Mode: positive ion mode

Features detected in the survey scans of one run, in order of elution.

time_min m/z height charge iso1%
13.59 1019.445 9.1e0 - -
13.59 973.466 9.1e0 - -
13.60 466.280 5.8e1 - -
13.60 538.191 1.3e1 - -
13.60 165.988 1.3e1 - -
13.60 449.294 9.1e0 - -
13.61 541.199 5.1e1 - -
13.61 540.198 3.6e1 - -
13.61 291.622 1.9e1 - -
13.61 184.994 5.1e1 - -
13.61 271.105 3.2e1 - -
13.61 536.209 2.2e1 - -
13.61 140.965 1.0e1 - -
13.62 302.982 5.0e1 - -
13.64 506.272 2.2e1 - -
13.64 581.224 9.3e0 - -
13.65 149.031 1.1e1 - -
13.66 578.202 2.4e1 - -
13.67 141.963 3.1e1 - -
13.67 443.251 1.2e1 - -
13.67 839.580 9.1e0 - -
13.67 291.619 1.8e1 - -
13.67 101.509 9.7e0 - -
13.68 245.894 1.3e1 - -
13.69 142.992 2.0e1 - -
13.69 271.100 1.9e1 - -
13.69 155.012 1.0e1 - -
13.70 641.141 1.2e1 - -
13.70 138.983 1.2e1 - -
13.71 607.251 2.8e1 - -
13.71 145.961 1.9e1 - -
13.71 319.304 1.1e1 - -
13.72 142.001 1.4e1 - -
13.72 524.381 5.1e1 - -
13.72 542.200 1.1e1 - -
13.73 277.227 1.8e1 - -
13.74 165.997 1.7e1 - -
13.74 489.195 1.2e1 - -
13.75 154.969 1.3e1 - -
13.75 245.231 1.0e1 - -
13.75 422.391 1.0e1 - -
13.76 333.140 1.1e1 - -
13.78 280.270 2.2e1 - -
13.79 184.990 5.3e1 - -
13.79 223.997 2.3e1 - -
13.79 117.965 1.3e1 - -
13.79 512.435 1.1e1 - -
13.80 243.891 4.5e1 - -
13.81 241.888 2.2e1 - -
13.81 424.382 1.3e1 - -
13.81 451.366 1.1e1 - -
13.81 795.561 9.1e0 - -
13.82 263.247 2.7e1 - -
13.83 100.015 1.9e1 - -
13.83 156.995 1.6e1 - -
13.83 409.369 9.1e0 - -
13.83 438.394 1.5e1 - -
13.83 385.300 1.2e1 - -
13.83 790.576 1.2e1 - -
13.83 102.131 1.0e1 - -
13.84 524.387 3.4e1 - -
13.85 142.997 2.1e1 - -
13.86 243.896 4.2e1 - -
13.86 144.989 1.8e1 - -
13.86 435.258 1.3e1 - -
13.86 156.991 1.3e1 - -
13.87 746.589 1.7e1 - -
13.88 113.972 1.6e1 - -
13.88 438.404 1.5e1 - -
13.89 241.893 2.2e1 - -
13.89 158.987 1.2e1 - -
13.89 117.965 1.1e1 - -
13.89 110.021 2.2e1 - -
13.89 408.383 1.8e1 - -
13.90 141.964 3.9e1 - -
13.91 263.241 2.0e1 - -
13.91 614.480 1.3e1 - -
13.91 137.970 9.1e0 - -
13.92 417.252 4.3e1 - -
13.94 182.968 4.1e1 - -
13.95 143.966 6.1e1 - -
13.95 223.998 2.7e1 - -
13.95 338.285 1.1e1 - -
13.95 183.968 9.4e0 - -
13.96 550.417 1.3e1 - -
13.97 113.019 3.6e1 - -
13.97 418.256 1.3e1 - -
13.97 113.970 1.3e1 - -
13.98 115.970 3.1e1 - -
13.98 526.437 1.8e1 - -
14.00 313.280 1.6e1 - -
14.00 271.606 1.3e1 - -
14.01 140.999 4.0e1 - -
14.02 117.967 1.2e1 - -
14.03 467.286 3.1e1 - -
14.03 270.603 2.7e1 - -
14.03 140.958 9.5e0 - -
14.04 154.972 1.5e1 - -
14.04 241.896 1.2e1 - -
14.05 142.995 2.3e1 - -
14.05 256.926 1.3e1 - -
14.05 541.195 5.4e1 1 33
14.05 536.193 2.0e1 - -
14.05 746.591 1.4e1 - -
14.05 685.137 1.4e1 - -
14.05 102.130 1.3e1 - -
14.05 538.194 1.2e1 - -
14.06 145.956 2.2e1 - -
14.06 291.129 1.2e1 - -
14.07 143.962 4.0e1 - -
14.08 511.242 2.3e1 - -
14.08 570.466 2.3e1 - -
14.08 263.249 2.2e1 - -
14.08 613.227 1.6e1 - -
14.08 641.123 1.5e1 - -
14.09 182.969 3.7e1 - -
14.09 506.266 3.2e1 - -
14.09 578.195 3.1e1 - -
14.09 790.602 1.1e1 - -
14.09 117.963 9.1e0 - -
14.10 143.966 3.8e1 - -
14.10 947.563 1.6e1 - -
14.10 101.013 1.3e1 - -
14.11 290.616 4.4e1 - -
14.11 309.105 1.3e1 - -
14.11 819.456 9.1e0 - -
14.11 312.271 4.6e1 - -
14.11 449.263 3.5e1 - -
14.11 537.200 2.8e1 - -
14.11 109.106 1.2e1 - -
14.12 965.550 5.2e1 - -
14.12 243.890 3.8e1 - -
14.12 261.230 2.5e1 - -
14.12 186.987 2.3e1 - -
14.12 457.235 9.4e0 - -
14.13 639.130 3.4e1 - -
14.13 138.985 1.2e1 - -
14.14 817.432 1.4e1 - -
14.15 511.231 3.0e1 2 33
14.15 702.549 2.4e1 - -
14.16 141.987 3.1e1 - -
14.16 552.568 1.1e1 - -
14.16 243.217 1.0e1 - -
14.17 533.419 1.1e1 - -
14.18 337.158 4.8e1 - -
14.18 101.073 2.5e1 - -
14.18 450.270 9.1e0 - -
14.19 270.603 3.5e1 - -
14.19 485.299 2.7e1 - -
14.20 988.557 1.1e1 - -
14.21 385.194 1.4e1 - -
14.22 711.480 4.7e1 - -
14.22 543.207 2.8e1 - -
14.22 291.618 2.3e1 - -
14.22 625.341 9.1e0 - -
14.23 733.464 5.6e1 1 56
14.23 384.201 2.6e1 - -
14.24 143.964 5.1e1 - -
14.24 144.991 1.2e1 - -
14.24 693.466 1.1e1 - -
14.25 712.481 3.3e1 - -
14.25 186.985 2.7e1 - -
14.25 352.327 2.5e1 - -
14.26 735.464 1.1e1 - -
14.27 617.427 2.9e1 - -
14.27 1023.475 2.7e1 - -
14.27 968.565 2.6e1 - -
14.27 507.280 4.6e1 - -
14.27 243.896 3.9e1 - -
14.27 599.420 3.5e1 - -
14.27 966.548 2.0e1 - -
14.27 223.997 1.9e1 - -
14.27 526.428 1.8e1 - -
14.27 538.197 1.8e1 - -
14.27 1024.445 1.5e1 - -
14.27 113.970 1.0e1 - -
14.28 672.433 2.5e1 - -
14.28 511.250 1.9e1 - -
14.29 271.108 5.6e1 - -
14.29 633.424 4.6e1 - -
14.29 542.215 3.5e1 - -
14.29 733.448 2.5e1 - -
14.29 304.979 2.3e1 - -
14.29 435.250 1.3e1 - -
14.30 965.564 3.6e1 - -
14.30 186.990 2.7e1 - -
14.30 165.994 1.5e1 - -
14.31 512.235 1.9e1 - -
14.31 634.439 1.9e1 - -
14.31 536.199 1.7e1 - -
14.32 270.608 2.2e1 - -
14.32 782.330 1.0e1 - -
14.32 1021.463 1.9e1 - -
14.32 141.961 1.8e1 - -
14.32 101.511 1.4e1 - -
14.33 989.534 1.9e1 - -
14.33 511.739 1.2e1 - -
14.34 685.140 1.7e1 - -
14.34 643.126 1.0e1 - -
14.35 1025.474 1.9e1 - -
